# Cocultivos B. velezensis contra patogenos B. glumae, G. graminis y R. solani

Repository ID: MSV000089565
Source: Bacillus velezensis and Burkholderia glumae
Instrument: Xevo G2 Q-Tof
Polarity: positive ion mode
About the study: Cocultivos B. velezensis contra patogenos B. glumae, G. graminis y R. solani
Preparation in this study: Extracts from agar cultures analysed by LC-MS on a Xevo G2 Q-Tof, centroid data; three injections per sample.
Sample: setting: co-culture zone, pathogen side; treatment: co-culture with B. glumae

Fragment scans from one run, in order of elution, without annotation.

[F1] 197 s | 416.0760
119.0898 = 100%
116.0559 = 54%
149.9433 = 21%
264.9897 = 20%
107.0516 = 13%
210.9557 = 12%
91.0576 = 10%
303.1483 = 9%
135.0811 = 9%
120.0913 = 9%
167.9950 = 7%
265.9933 = 7%
104.0667 = 6%
92.0616 = 6%
200.0731 = 6%
111.0575 = 6%
300.0241 = 6%
199.1334 = 6%
105.0728 = 6%
95.0915 = 5%
386.9261 = 5%
82.0699 = 5%

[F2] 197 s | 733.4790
733.4773 = 100%
391.1969 = 21%
347.1713 = 20%
303.1464 = 18%
435.2252 = 12%
259.1196 = 10%
392.2000 = 4%
349.1862 = 3%
348.1787 = 3%
305.1573 = 3%
436.2220 = 2%
304.1485 = 2%
393.2101 = 2%
437.2423 = 2%
215.0933 = 2%
497.3562 = 2%
523.2720 = 2%
261.1303 = 1%
260.1246 = 1%
585.4105 = 1%
541.3867 = 1%
173.0815 = 1%

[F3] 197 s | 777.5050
777.5026 = 100%
347.1735 = 15%
391.1971 = 12%
303.1439 = 11%
435.2231 = 10%
259.1206 = 7%
479.2453 = 5%
567.3102 = 3%
523.2777 = 3%
437.2379 = 3%
348.1707 = 3%
436.2270 = 3%
393.2162 = 2%
541.3746 = 2%
349.1793 = 2%
392.2032 = 1%
215.0939 = 1%
304.1516 = 1%
305.1593 = 1%
568.3058 = 1%
652.3942 = 1%
480.2527 = 1%

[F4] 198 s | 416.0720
119.0881 = 100%
117.0685 = 29%
116.0553 = 25%
149.9496 = 18%
266.0011 = 12%
210.9634 = 12%
178.9884 = 11%
115.0525 = 9%
233.0121 = 9%
111.0603 = 8%
212.9503 = 8%
227.9646 = 8%
179.9850 = 7%
120.0892 = 7%
119.9778 = 7%
198.1303 = 7%
177.9855 = 6%
204.9834 = 6%
148.0300 = 6%
228.9495 = 6%
231.9753 = 6%
149.9353 = 6%

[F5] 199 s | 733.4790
733.4770 = 100%
303.1454 = 16%
391.1975 = 16%
347.1717 = 16%
435.2242 = 12%
259.1186 = 8%
348.1729 = 4%
393.2126 = 4%
523.2767 = 3%
349.1881 = 3%
479.2495 = 2%
392.1970 = 2%
436.2243 = 2%
305.1640 = 2%
261.1316 = 2%
629.4228 = 1%
541.3798 = 1%
217.1108 = 1%
438.2492 = 1%
215.0937 = 1%
437.2419 = 1%
524.2933 = 1%

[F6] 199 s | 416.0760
119.0885 = 100%
120.0915 = 13%
91.0568 = 12%
117.0742 = 4%
116.0552 = 3%
169.0700 = 3%
103.0544 = 2%
104.0668 = 2%
149.9464 = 1%
92.0633 = 1%
179.9978 = 1%
265.0008 = 1%
210.9545 = 1%
100.0807 = 1%
118.0768 = 1%
151.9473 = 1%

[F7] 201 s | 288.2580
88.0786 = 100%
106.0888 = 98%
70.0682 = 24%
227.2045 = 20%
95.0887 = 13%
120.0828 = 10%
270.2464 = 4%
89.0833 = 4%
103.0562 = 4%
81.0727 = 3%
228.2099 = 3%
107.0928 = 3%
109.1053 = 3%
173.9759 = 2%
226.2199 = 2%
90.0791 = 2%
93.0722 = 1%
71.0887 = 1%
79.0545 = 1%
85.1025 = 1%
91.0536 = 1%
67.0554 = 1%

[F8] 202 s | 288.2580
106.0894 = 100%
88.0787 = 98%
70.0664 = 27%
120.0832 = 22%
227.2051 = 16%
103.0545 = 7%
95.0873 = 6%
81.0717 = 6%
107.0920 = 5%
89.0807 = 5%
270.2490 = 5%
109.1033 = 4%
71.0871 = 3%
132.0948 = 3%
67.0573 = 3%
228.2086 = 2%
93.0707 = 2%
226.2232 = 2%
174.1269 = 2%
79.0546 = 2%
97.1059 = 2%
83.0899 = 1%

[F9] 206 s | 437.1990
437.2048 = 100%
171.1089 = 24%
123.0893 = 13%
269.1627 = 13%
101.0814 = 10%
186.1346 = 9%
225.1090 = 9%
365.8177 = 8%
122.1078 = 7%
259.8821 = 6%
118.0672 = 6%
151.1540 = 6%
183.1214 = 6%
189.1584 = 6%
83.0521 = 6%
165.0986 = 6%
111.0587 = 5%
226.1549 = 5%
107.0761 = 5%
190.1196 = 5%
228.1519 = 5%
203.0757 = 5%

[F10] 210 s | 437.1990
437.2003 = 100%
178.1111 = 30%
193.0560 = 15%
357.0664 = 15%
81.0311 = 13%
149.0732 = 9%
189.1320 = 9%
213.1038 = 9%
303.1295 = 8%
341.1912 = 8%
351.3133 = 8%
162.1494 = 7%
282.0667 = 7%
154.0838 = 6%
372.2603 = 6%
225.1440 = 6%
357.2160 = 6%
179.1153 = 5%
239.1825 = 5%
224.2544 = 5%
100.1100 = 5%
199.1319 = 5%

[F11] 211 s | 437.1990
437.1984 = 100%
198.9642 = 11%
111.0572 = 11%
167.9993 = 11%
186.1341 = 10%
214.0752 = 8%
374.2464 = 7%
112.0513 = 7%
331.2386 = 7%
292.0565 = 7%
182.1880 = 6%
229.1304 = 5%
207.1017 = 5%
304.1221 = 5%
182.1094 = 4%
239.2302 = 4%
303.1312 = 4%
322.3260 = 4%
298.0185 = 4%
351.2417 = 4%
98.9814 = 4%
148.1272 = 4%

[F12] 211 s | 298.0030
88.0254 = 100%
116.0565 = 90%
165.9892 = 14%
140.1422 = 12%
110.0905 = 10%
116.0793 = 10%
130.0712 = 8%
166.9899 = 8%
208.1168 = 7%
194.1455 = 7%
117.0614 = 7%
114.0971 = 6%
255.1325 = 6%
98.0797 = 6%
181.1159 = 6%
158.0958 = 6%
84.0865 = 6%
182.1204 = 5%
135.0917 = 5%
251.9755 = 5%
90.0171 = 5%
95.0907 = 5%

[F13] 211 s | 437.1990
437.1977 = 100%
303.1298 = 14%
332.9348 = 11%
245.1707 = 10%
419.1161 = 10%
273.1918 = 9%
135.0188 = 9%
166.9867 = 9%
174.0531 = 9%
131.0728 = 8%
228.9211 = 7%
252.1580 = 7%
98.0617 = 6%
356.9299 = 6%
129.0656 = 5%
283.1761 = 5%
297.1875 = 5%
107.0772 = 5%
110.1035 = 5%
250.1122 = 5%
124.0375 = 5%
200.0602 = 5%

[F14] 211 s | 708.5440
180.0904 = 100%
708.5504 = 83%
690.5391 = 58%
162.0788 = 58%
672.5155 = 39%
222.0988 = 32%
691.5382 = 27%
95.0904 = 15%
204.0872 = 15%
144.0691 = 13%
126.0590 = 12%
98.0644 = 10%
191.1876 = 10%
186.0820 = 10%
123.1217 = 9%
163.0817 = 9%
163.1523 = 8%
192.0910 = 8%
159.1201 = 8%
137.1348 = 7%
108.0471 = 7%
673.5176 = 7%

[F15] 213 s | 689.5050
235.1223 = 100%
689.5062 = 93%
110.0743 = 15%
236.1270 = 12%
162.1048 = 5%
207.1257 = 5%
166.0642 = 4%
564.4528 = 4%
261.1324 = 4%
621.4474 = 4%
262.1451 = 4%
343.2123 = 3%
415.2269 = 3%
416.2506 = 2%
671.5141 = 2%
672.5128 = 2%
235.1531 = 2%
217.1110 = 2%
128.0675 = 1%
95.0878 = 1%
671.4768 = 1%
109.1019 = 1%

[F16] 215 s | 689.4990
689.5081 = 100%
235.1238 = 92%
110.0758 = 13%
207.1230 = 10%
262.1432 = 10%
261.1375 = 9%
236.1250 = 7%
343.2159 = 7%
416.2499 = 6%
348.1833 = 5%
435.2150 = 5%
166.0646 = 5%
180.1066 = 4%
123.0612 = 4%
107.0913 = 4%
575.4343 = 4%
70.0681 = 4%
137.1062 = 3%
162.1088 = 3%
190.0958 = 3%
138.0733 = 3%
302.1689 = 2%

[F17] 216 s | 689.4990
689.5045 = 100%
235.1232 = 55%
207.1267 = 11%
437.2467 = 10%
254.1710 = 7%
415.2460 = 6%
522.2390 = 6%
266.1636 = 5%
110.0735 = 5%
191.1230 = 5%
343.2261 = 5%
303.1469 = 4%
485.3080 = 4%
251.1565 = 4%
319.1780 = 4%
347.1768 = 4%
162.1008 = 4%
236.1275 = 4%
259.1245 = 4%
395.2068 = 4%
135.1147 = 4%
95.0874 = 4%

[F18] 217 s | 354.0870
167.9963 = 100%
262.0020 = 97%
166.9891 = 75%
179.9955 = 57%
165.9804 = 48%
136.0245 = 27%
181.0046 = 22%
148.0263 = 17%
207.9929 = 12%
113.0233 = 11%
95.0143 = 11%
215.9974 = 11%
263.0134 = 11%
126.9870 = 10%
168.9999 = 10%
224.0237 = 9%
169.9933 = 9%
162.0411 = 9%
234.0076 = 8%
123.0153 = 7%
280.0100 = 7%
122.0054 = 7%

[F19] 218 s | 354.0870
167.9966 = 100%
262.0042 = 70%
166.9885 = 69%
179.9966 = 56%
165.9811 = 43%
136.0243 = 26%
148.0266 = 19%
181.0020 = 14%
215.9967 = 13%
113.0265 = 12%
126.9905 = 12%
95.0165 = 11%
207.9968 = 9%
168.9973 = 8%
162.0418 = 8%
263.0078 = 7%
280.0149 = 7%
169.9906 = 6%
234.0119 = 6%
135.0174 = 6%
123.0474 = 5%
224.0246 = 5%

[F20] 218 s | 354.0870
167.9957 = 100%
262.0038 = 94%
166.9891 = 79%
179.9969 = 52%
165.9810 = 45%
136.0251 = 24%
148.0225 = 22%
181.0025 = 17%
263.0073 = 15%
113.0253 = 14%
95.0154 = 14%
126.9868 = 10%
168.9982 = 10%
215.9979 = 10%
234.0101 = 9%
182.0100 = 9%
124.0215 = 8%
173.0340 = 7%
135.0183 = 7%
137.0309 = 6%
224.0239 = 6%
298.2205 = 5%

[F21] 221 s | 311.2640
210.8786 = 100%
209.8795 = 84%
227.8872 = 51%
89.0458 = 27%
211.8758 = 23%
228.8848 = 19%
135.0185 = 17%
214.1593 = 17%
116.0547 = 14%
120.0800 = 11%
269.9098 = 9%
287.9085 = 9%
212.1146 = 9%
149.1206 = 9%
247.8987 = 7%
131.9895 = 7%
90.0169 = 7%
229.8764 = 7%
88.0178 = 6%
124.0982 = 6%
192.8768 = 6%
132.0952 = 5%

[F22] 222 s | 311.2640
88.0233 = 100%
116.0541 = 85%
211.8763 = 49%
209.8835 = 45%
210.8784 = 38%
227.8884 = 34%
214.1631 = 19%
90.0205 = 18%
209.8681 = 17%
116.0629 = 17%
89.0264 = 14%
228.8884 = 11%
161.0999 = 6%
186.1347 = 6%
117.0610 = 5%
271.9724 = 5%
89.0329 = 5%
169.0747 = 4%
223.0237 = 4%
115.0592 = 4%
88.0973 = 4%
193.8683 = 4%

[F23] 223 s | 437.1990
437.1968 = 100%
208.1711 = 17%
358.3188 = 11%
273.1858 = 10%
219.8088 = 10%
164.1183 = 9%
229.1369 = 8%
259.0909 = 8%
335.3147 = 8%
170.0998 = 7%
184.1143 = 6%
146.0683 = 6%
135.1199 = 6%
172.9914 = 6%
419.4332 = 6%
220.0616 = 5%
407.1671 = 5%
110.0740 = 5%
279.0609 = 5%
120.0515 = 5%
230.1425 = 5%
403.2144 = 5%

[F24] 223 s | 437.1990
437.1992 = 100%
303.1151 = 20%
230.8993 = 14%
183.1240 = 14%
145.0938 = 12%
91.0490 = 10%
135.0839 = 9%
234.1895 = 9%
332.8972 = 8%
157.0985 = 8%
368.7210 = 8%
95.0665 = 8%
226.0705 = 8%
263.1696 = 8%
124.1127 = 7%
81.0719 = 7%
145.0695 = 7%
160.1117 = 7%
187.1060 = 7%
124.0305 = 7%
191.1139 = 7%
234.0685 = 7%

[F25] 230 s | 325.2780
209.8777 = 100%
227.8913 = 31%
210.8798 = 11%
245.9006 = 11%
228.8768 = 4%
292.6931 = 4%
225.8907 = 3%
192.8696 = 3%
200.1547 = 3%
207.8841 = 3%
198.9654 = 3%
91.0562 = 2%
105.9592 = 2%
147.0832 = 2%
117.0704 = 2%
94.0561 = 2%
110.0801 = 2%
69.0718 = 2%
201.9943 = 2%
208.1121 = 1%
98.0613 = 1%
289.7722 = 1%

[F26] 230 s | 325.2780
209.8789 = 100%
227.8871 = 50%
245.8960 = 12%
210.8821 = 9%
225.8918 = 7%
211.1366 = 7%
192.8710 = 5%
127.1076 = 5%
210.8696 = 4%
268.9117 = 4%
177.0276 = 3%
69.0736 = 3%
81.0719 = 3%
207.8836 = 3%
159.1175 = 3%
94.0820 = 3%
95.0887 = 3%
141.0696 = 2%
78.0470 = 2%
162.0570 = 2%
210.8020 = 2%
174.1315 = 2%

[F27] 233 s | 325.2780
209.8755 = 100%
227.8856 = 60%
268.0795 = 26%
132.0588 = 17%
245.8983 = 15%
210.8806 = 13%
228.8994 = 11%
136.0174 = 10%
133.0656 = 9%
296.0720 = 7%
268.0528 = 7%
111.0851 = 6%
207.8745 = 5%
108.0225 = 5%
107.0176 = 4%
169.0634 = 4%
240.0826 = 3%
299.0542 = 3%
286.1002 = 3%
153.0698 = 3%
207.8876 = 3%
284.1454 = 3%

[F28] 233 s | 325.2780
209.8761 = 100%
268.0773 = 52%
227.8866 = 37%
296.0708 = 32%
108.0214 = 22%
207.8755 = 18%
210.8754 = 15%
284.0668 = 13%
228.8873 = 10%
141.0716 = 9%
136.0185 = 6%
240.0830 = 6%
133.0704 = 6%
227.9746 = 5%
285.0798 = 5%
225.8917 = 4%
144.0647 = 4%
245.9091 = 4%
97.0778 = 4%
109.1041 = 4%
135.0479 = 4%
311.1224 = 4%

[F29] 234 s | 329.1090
268.0763 = 100%
209.8783 = 55%
296.0724 = 40%
269.0804 = 26%
227.8857 = 22%
133.0680 = 21%
211.8724 = 20%
132.0613 = 19%
210.8762 = 17%
136.0188 = 16%
135.0488 = 11%
297.0722 = 9%
274.1664 = 7%
314.0811 = 7%
108.0220 = 7%
150.1152 = 7%
240.0812 = 7%
228.8928 = 5%
266.0682 = 5%
168.8637 = 5%
293.2024 = 5%
104.0519 = 5%

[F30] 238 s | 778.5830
214.1116 = 100%
760.5808 = 65%
778.5889 = 56%
232.1220 = 48%
761.5815 = 27%
250.1311 = 16%
274.1335 = 12%
215.1165 = 12%
124.0789 = 10%
142.0901 = 10%
742.5670 = 10%
196.0984 = 9%
743.5752 = 8%
166.0903 = 8%
130.0905 = 7%
114.0995 = 6%
724.5381 = 6%
143.0452 = 5%
112.0816 = 5%
150.0932 = 5%
233.1223 = 5%
138.0953 = 5%

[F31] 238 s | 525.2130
467.2149 = 100%
440.2038 = 98%
259.0310 = 63%
441.2074 = 57%
357.1643 = 56%
232.0204 = 48%
469.2187 = 46%
356.1702 = 38%
465.1942 = 37%
485.2339 = 36%
359.1668 = 32%
422.1906 = 31%
384.1665 = 24%
340.1354 = 23%
175.9885 = 23%
327.1623 = 22%
273.1157 = 19%
468.2209 = 19%
172.9834 = 18%
439.2317 = 18%
270.1292 = 17%
300.1395 = 17%

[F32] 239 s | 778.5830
214.1112 = 100%
778.5857 = 72%
760.5783 = 64%
232.1217 = 57%
761.5809 = 29%
250.1341 = 17%
215.1127 = 14%
742.5632 = 13%
166.0901 = 10%
274.1331 = 10%
196.0993 = 10%
724.5470 = 9%
154.0894 = 8%
112.0802 = 7%
142.0911 = 6%
130.0927 = 5%
124.0791 = 5%
743.5809 = 5%
150.0935 = 4%
233.1240 = 4%
762.5818 = 3%
289.1372 = 3%

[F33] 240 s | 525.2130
465.1979 = 100%
467.2080 = 61%
117.0590 = 58%
410.2000 = 28%
468.2175 = 26%
232.0127 = 23%
440.2063 = 23%
231.9912 = 21%
422.1924 = 19%
340.1350 = 19%
172.9816 = 18%
261.0324 = 17%
225.0493 = 17%
327.1503 = 17%
259.0306 = 17%
485.2174 = 16%
260.0150 = 16%
312.1433 = 16%
91.9634 = 14%
121.9870 = 13%
339.1625 = 13%
271.1150 = 13%

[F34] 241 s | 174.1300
144.0843 = 100%
130.0675 = 91%
91.0574 = 56%
117.0605 = 40%
158.1000 = 37%
143.0779 = 26%
106.0710 = 16%
131.0751 = 15%
132.0839 = 15%
127.0579 = 15%
115.0563 = 15%
77.0414 = 14%
159.1053 = 14%
145.0898 = 13%
118.0690 = 13%
141.0751 = 11%
103.0533 = 7%
90.0544 = 5%
79.0612 = 5%
92.0638 = 5%
107.0690 = 4%
105.0740 = 4%

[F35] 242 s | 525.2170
465.1976 = 100%
173.0976 = 89%
525.2192 = 66%
466.2014 = 64%
117.0577 = 63%
467.2073 = 27%
465.1741 = 25%
440.1994 = 23%
487.2062 = 22%
145.0664 = 20%
175.1191 = 18%
384.1579 = 18%
161.0972 = 15%
149.1158 = 15%
259.0405 = 14%
135.0779 = 14%
200.0383 = 14%
227.0750 = 14%
172.9783 = 13%
167.0842 = 13%
118.0573 = 13%
256.1237 = 12%

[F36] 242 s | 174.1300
144.0834 = 100%
130.0687 = 57%
117.0603 = 56%
158.1011 = 37%
91.0562 = 32%
115.0579 = 21%
143.0759 = 20%
132.0848 = 18%
145.0887 = 17%
118.0656 = 15%
131.0757 = 9%
141.0759 = 8%
146.1016 = 8%
127.0592 = 7%
159.0993 = 6%
133.0856 = 6%
77.0396 = 6%
126.0531 = 5%
106.0669 = 5%
129.0751 = 5%
92.0591 = 5%
93.0618 = 5%

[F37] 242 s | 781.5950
762.5833 = 100%
214.1115 = 31%
232.1230 = 23%
781.5906 = 23%
763.5888 = 23%
215.1153 = 18%
250.1332 = 17%
744.5731 = 17%
233.1238 = 16%
274.1327 = 11%
726.5538 = 10%
275.1366 = 10%
112.0789 = 8%
251.1345 = 8%
216.1151 = 8%
761.5665 = 7%
130.0911 = 7%
196.0989 = 7%
779.5952 = 7%
124.0797 = 6%
234.1281 = 6%
142.0902 = 5%

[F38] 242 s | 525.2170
465.1957 = 100%
117.0574 = 57%
525.2152 = 53%
173.0981 = 39%
466.1949 = 29%
86.0954 = 24%
135.0847 = 16%
467.2281 = 14%
191.1006 = 12%
153.9999 = 10%
205.1351 = 10%
149.1003 = 9%
174.0945 = 9%
467.1838 = 9%
290.2834 = 8%
118.0603 = 8%
180.1035 = 7%
433.2115 = 7%
136.0129 = 7%
241.9999 = 6%
175.9784 = 6%
162.9925 = 5%

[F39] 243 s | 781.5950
762.5849 = 100%
214.1113 = 31%
781.5970 = 28%
232.1236 = 26%
744.5695 = 23%
215.1131 = 19%
763.5858 = 17%
233.1248 = 16%
250.1318 = 14%
274.1359 = 11%
726.5668 = 10%
251.1379 = 9%
216.1194 = 8%
779.5966 = 8%
761.5844 = 7%
124.0767 = 7%
142.0903 = 6%
275.1355 = 6%
234.1281 = 5%
745.5627 = 5%
150.0942 = 4%
197.1004 = 4%

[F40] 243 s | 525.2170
465.1944 = 100%
525.2173 = 39%
466.1953 = 30%
173.1019 = 23%
117.0572 = 21%
479.2840 = 18%
465.2460 = 9%
183.9263 = 9%
147.0847 = 8%
467.1953 = 7%
122.0241 = 7%
243.9968 = 6%
117.0770 = 6%
145.0637 = 6%
174.1078 = 6%
374.2249 = 5%
368.8525 = 5%
241.0156 = 5%
441.2120 = 5%
198.0448 = 4%
467.2361 = 4%
134.0975 = 4%

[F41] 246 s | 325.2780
209.8792 = 100%
227.8879 = 71%
85.0776 = 19%
240.2274 = 13%
245.9013 = 11%
210.8846 = 9%
210.8667 = 8%
268.0117 = 5%
207.8862 = 5%
228.8935 = 4%
83.0901 = 4%
95.0950 = 3%
69.0701 = 3%
128.0464 = 3%
209.9098 = 3%
109.1016 = 3%
122.0993 = 3%
197.9509 = 3%
211.1534 = 3%
124.0251 = 3%
156.0804 = 3%
263.9012 = 3%

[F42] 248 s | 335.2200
162.0939 = 100%
135.0832 = 51%
106.0684 = 47%
134.1006 = 47%
305.1677 = 29%
144.0848 = 24%
303.1498 = 23%
158.1002 = 17%
290.1467 = 17%
136.0838 = 14%
304.1606 = 13%
88.0214 = 11%
107.0516 = 11%
261.1461 = 11%
94.0695 = 10%
163.0969 = 10%
262.1559 = 9%
289.1340 = 9%
143.0761 = 9%
320.1791 = 8%
276.9013 = 8%
306.1757 = 8%

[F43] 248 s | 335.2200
162.0930 = 100%
135.0845 = 54%
106.0687 = 32%
134.1008 = 29%
304.1595 = 22%
290.1438 = 19%
319.1813 = 15%
134.0634 = 14%
276.8982 = 13%
289.1427 = 12%
163.0971 = 11%
132.0834 = 10%
144.0817 = 9%
118.0678 = 9%
198.1309 = 8%
94.0671 = 8%
172.1189 = 7%
158.1060 = 7%
265.0957 = 7%
119.0796 = 6%
214.1624 = 6%
107.0586 = 6%

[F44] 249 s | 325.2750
209.8773 = 100%
227.8858 = 37%
207.8852 = 18%
228.8911 = 11%
166.1550 = 10%
208.8770 = 10%
245.9008 = 10%
88.0247 = 8%
85.0797 = 7%
198.9356 = 7%
91.9416 = 7%
200.9242 = 6%
210.8679 = 6%
225.1421 = 6%
107.0852 = 5%
98.0663 = 5%
225.8923 = 4%
290.2683 = 3%
130.0687 = 3%
267.1212 = 3%
296.1811 = 3%
122.0586 = 3%

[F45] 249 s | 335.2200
162.0955 = 100%
106.0682 = 76%
135.0826 = 52%
134.1001 = 41%
276.9001 = 30%
305.1685 = 26%
319.1891 = 23%
171.0942 = 21%
303.1479 = 18%
304.1561 = 17%
94.0690 = 17%
119.0737 = 15%
291.1390 = 14%
107.0484 = 12%
144.0849 = 12%
289.1410 = 11%
250.1139 = 11%
263.1104 = 11%
120.0838 = 10%
157.0900 = 10%
198.1321 = 10%
277.1412 = 10%

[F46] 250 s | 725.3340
725.3364 = 100%
608.2805 = 2%
110.0760 = 2%
235.1288 = 1%
309.2242 = 1%
367.1568 = 1%
135.0787 = 1%
296.1347 = 1%
174.1362 = 1%
393.1860 = 1%
504.3532 = 1%
489.3119 = 1%
269.1345 = 1%
667.4135 = 1%
712.5964 = 1%
448.2466 = 1%
560.0522 = 1%
527.2369 = 1%
196.0737 = 1%
468.9528 = 1%
493.1451 = 1%
676.5282 = 1%

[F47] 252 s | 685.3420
135.0830 = 100%
173.0995 = 19%
107.0519 = 18%
209.1201 = 11%
136.0854 = 6%
457.2455 = 5%
325.1841 = 4%
145.0675 = 3%
147.0845 = 3%
191.1111 = 2%
133.0686 = 2%
233.1242 = 2%
117.0708 = 2%
95.0512 = 1%
210.1265 = 1%
174.1024 = 1%
108.0553 = 1%

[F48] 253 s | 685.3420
135.0832 = 100%
173.0992 = 21%
107.0519 = 14%
209.1193 = 10%
136.0869 = 6%
457.2383 = 5%
325.1859 = 3%
145.0674 = 3%
233.1194 = 3%
191.1092 = 2%
147.0813 = 2%
95.0511 = 2%
161.0986 = 2%
210.1203 = 1%
145.1045 = 1%
174.1037 = 1%
159.0826 = 1%
133.0708 = 1%
458.2465 = 1%

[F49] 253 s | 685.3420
135.0831 = 100%
173.0985 = 19%
107.0518 = 14%
209.1209 = 12%
136.0865 = 6%
457.2380 = 4%
191.1088 = 3%
133.0684 = 3%
174.1018 = 3%
161.0976 = 2%
325.1822 = 2%
147.0823 = 2%
145.0684 = 2%
95.0521 = 2%
233.1212 = 1%
458.2370 = 1%
158.0674 = 1%

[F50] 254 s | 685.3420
135.0832 = 100%
173.0991 = 21%
107.0519 = 15%
209.1199 = 11%
136.0863 = 6%
457.2408 = 5%
191.1097 = 4%
147.0849 = 3%
105.0723 = 3%
325.1863 = 3%
458.2414 = 2%
161.1005 = 2%
233.1196 = 2%
145.0690 = 2%
133.0650 = 2%
174.1027 = 1%
117.0733 = 1%
210.1247 = 1%
234.1230 = 1%

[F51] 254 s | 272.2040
198.1307 = 100%
199.1377 = 75%
200.1466 = 68%
214.1634 = 65%
184.1162 = 53%
158.1007 = 48%
185.1227 = 41%
215.1708 = 39%
172.1154 = 29%
174.1306 = 21%
144.0839 = 19%
186.1296 = 17%
157.0937 = 16%
132.0833 = 14%
170.0981 = 14%
159.1063 = 12%
171.1057 = 11%
131.0744 = 10%
130.0684 = 9%
143.0783 = 9%
142.0783 = 8%
272.2052 = 7%

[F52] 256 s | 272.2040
198.1309 = 100%
199.1387 = 88%
200.1452 = 79%
214.1615 = 71%
184.1156 = 58%
158.0993 = 45%
185.1216 = 39%
215.1700 = 39%
144.0805 = 32%
174.1308 = 26%
172.1147 = 20%
132.0836 = 19%
157.0925 = 16%
170.1008 = 14%
130.0682 = 13%
171.1059 = 13%
141.0707 = 12%
175.1364 = 12%
201.1495 = 11%
173.1230 = 10%
159.1064 = 10%
117.0593 = 10%

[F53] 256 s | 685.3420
135.0831 = 100%
173.0984 = 23%
107.0511 = 18%
209.1210 = 12%
136.0869 = 8%
457.2399 = 6%
325.1884 = 5%
191.1121 = 4%
147.0854 = 4%
174.1047 = 4%
133.0690 = 3%
145.0683 = 3%
95.0528 = 3%
210.1258 = 2%
145.1061 = 2%
326.1909 = 2%
107.1045 = 1%
233.1250 = 1%
161.0979 = 1%
458.2550 = 1%
273.1833 = 1%

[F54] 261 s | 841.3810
841.3798 = 100%
781.3466 = 4%
782.3489 = 2%
440.1847 = 1%
709.3212 = 1%
173.0731 = 1%
135.0793 = 1%
781.4182 = 1%
367.1519 = 1%
445.2432 = 1%
542.4106 = 1%
764.3865 = 1%
452.2813 = 1%
594.1232 = 1%
173.1026 = 1%
502.3122 = 1%
586.7982 = 1%
709.2587 = 1%
247.1774 = 1%
270.2869 = 1%
298.1859 = 1%
355.1486 = 1%

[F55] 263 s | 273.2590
230.2505 = 100%
212.2474 = 19%
105.0749 = 17%
178.0810 = 15%
192.7930 = 11%
184.1093 = 9%
200.1464 = 9%
119.0822 = 9%
133.0523 = 9%
198.1293 = 9%
231.2575 = 9%
77.0382 = 8%
71.0874 = 8%
213.2374 = 8%
133.1078 = 7%
165.9225 = 6%
179.0983 = 6%
235.1379 = 5%
199.1249 = 5%
157.0914 = 5%
180.0838 = 5%
262.1749 = 5%

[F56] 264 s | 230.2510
151.0422 = 100%
105.0373 = 28%
152.0420 = 26%
77.0402 = 21%
95.0545 = 18%
108.0223 = 16%
153.0398 = 12%
95.0429 = 12%
123.0468 = 11%
110.0268 = 10%
80.0266 = 8%
136.0212 = 8%
109.0230 = 7%
124.0522 = 7%
78.0465 = 7%
91.0539 = 7%
119.0888 = 6%
215.1386 = 6%
151.0687 = 5%
154.0516 = 5%
131.0565 = 5%
176.0680 = 5%

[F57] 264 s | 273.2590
230.2484 = 100%
212.2435 = 32%
246.1128 = 20%
231.2516 = 19%
131.9172 = 14%
132.8992 = 13%
143.0798 = 13%
132.9090 = 11%
198.9250 = 10%
88.0491 = 9%
231.9203 = 9%
130.0798 = 9%
158.1062 = 8%
171.1126 = 8%
268.1208 = 8%
155.9145 = 7%
127.9452 = 7%
185.1234 = 7%
214.1674 = 7%
232.7665 = 7%
118.0668 = 7%
200.1364 = 7%

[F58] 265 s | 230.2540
151.0419 = 100%
95.0518 = 29%
77.0411 = 28%
105.0364 = 19%
152.0458 = 16%
108.0238 = 11%
96.0537 = 6%
123.0465 = 5%
106.0390 = 3%
139.0583 = 3%
78.0468 = 3%
109.0255 = 2%
153.0493 = 2%
136.0169 = 2%
81.0350 = 2%
80.0318 = 1%
104.0458 = 1%
65.0421 = 1%
93.0347 = 1%

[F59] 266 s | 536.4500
536.4473 = 100%
211.1460 = 67%
326.3098 = 9%
97.0782 = 8%
212.1511 = 8%
518.4382 = 5%
181.0013 = 5%
95.0897 = 4%
174.1313 = 4%
88.0780 = 3%
327.3279 = 3%
121.1044 = 3%
157.0955 = 3%
264.1778 = 3%
220.1068 = 2%
489.7916 = 2%
127.0242 = 2%
97.1028 = 2%
165.9836 = 2%
519.4362 = 2%
219.1869 = 2%
298.2167 = 2%

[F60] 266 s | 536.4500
536.4473 = 100%
211.1473 = 65%
212.1423 = 5%
326.3127 = 5%
97.0767 = 4%
327.3120 = 4%
190.1113 = 4%
518.4332 = 3%
70.0673 = 3%
404.3608 = 3%
453.2938 = 3%
97.1036 = 3%
325.2773 = 3%
225.1365 = 3%
298.2137 = 2%
174.1248 = 2%
220.0950 = 2%
422.3884 = 2%
88.0807 = 2%
209.9595 = 2%
263.1764 = 2%
422.1759 = 2%

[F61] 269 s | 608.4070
207.1783 = 100%
126.1302 = 49%
270.1854 = 31%
170.1200 = 25%
276.1970 = 24%
172.1342 = 19%
321.2171 = 19%
184.1473 = 16%
143.1217 = 16%
124.1151 = 14%
171.1204 = 14%
208.1841 = 14%
95.0530 = 13%
226.1987 = 12%
213.1026 = 11%
189.1656 = 10%
224.1808 = 10%
152.1103 = 9%
107.0883 = 9%
83.0839 = 8%
101.0730 = 8%
117.0742 = 8%

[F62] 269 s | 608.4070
207.1792 = 100%
276.1982 = 50%
126.1302 = 43%
143.1211 = 38%
270.1843 = 38%
170.1209 = 34%
172.1376 = 34%
95.0519 = 24%
321.2133 = 22%
124.1160 = 18%
169.1119 = 16%
224.1796 = 16%
119.0874 = 13%
288.1998 = 12%
184.1490 = 12%
101.0736 = 11%
213.1010 = 10%
133.1042 = 10%
189.1682 = 10%
242.1880 = 9%
348.2689 = 9%
107.0898 = 9%

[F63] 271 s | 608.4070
207.1781 = 100%
126.1310 = 57%
143.1211 = 29%
270.1866 = 28%
170.1220 = 27%
169.1106 = 23%
276.1999 = 21%
172.1389 = 20%
321.2232 = 18%
95.0516 = 17%
213.1024 = 15%
224.1816 = 15%
184.1508 = 14%
242.1900 = 14%
226.1937 = 13%
171.1164 = 11%
109.1037 = 11%
101.0749 = 10%
135.0823 = 9%
107.0892 = 9%
338.2260 = 9%
172.1238 = 8%
